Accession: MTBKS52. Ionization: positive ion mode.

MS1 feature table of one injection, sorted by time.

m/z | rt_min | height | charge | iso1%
158.003 | 5.34 | 2.7e1 | - | -
133.103 | 5.35 | 5.9e1 | - | -
371.178 | 5.35 | 1.4e1 | - | -
128.954 | 5.36 | 4.4e1 | - | -
993.202 | 5.36 | 3.6e1 | - | -
137.097 | 5.36 | 2.5e1 | - | -
186.954 | 5.37 | 3.8e1 | - | -
731.148 | 5.37 | 1.4e1 | - | -
837.928 | 5.39 | 1.4e1 | - | -
757.142 | 5.41 | 4.2e1 | - | -
845.147 | 5.41 | 3.2e1 | - | -
684.136 | 5.43 | 3.1e1 | - | -
113.966 | 5.45 | 5.7e1 | - | -
112.019 | 5.45 | 2.6e1 | - | -
149.026 | 5.45 | 2.3e1 | - | -
110.021 | 5.46 | 1.5e1 | - | -
158.001 | 5.49 | 3.5e1 | - | -
486.223 | 5.50 | 5.8e1 | - | -
285.162 | 5.53 | 5.3e1 | - | -
609.237 | 5.54 | 2.7e1 | - | -
671.151 | 5.55 | 4.8e1 | - | -
447.195 | 5.55 | 3.6e1 | - | -
130.009 | 5.55 | 1.4e1 | - | -
835.193 | 5.56 | 7.0e1 | - | -
159.969 | 5.56 | 1.4e1 | - | -
803.164 | 5.56 | 6.9e1 | - | -
156.969 | 5.56 | 1.3e1 | - | -
115.968 | 5.57 | 1.5e1 | - | -
111.022 | 5.58 | 4.5e1 | - | -
595.253 | 5.58 | 4.5e1 | - | -
154.985 | 5.59 | 1.6e1 | - | -
582.160 | 5.59 | 1.5e1 | - | -
112.021 | 5.61 | 2.7e1 | - | -
717.136 | 5.61 | 1.4e1 | - | -
721.157 | 5.64 | 2.5e1 | - | -
599.268 | 5.65 | 3.6e1 | - | -
111.987 | 5.65 | 1.9e1 | - | -
156.974 | 5.67 | 1.6e1 | - | -
803.158 | 5.68 | 2.2e1 | - | -
405.100 | 5.70 | 3.6e1 | - | -
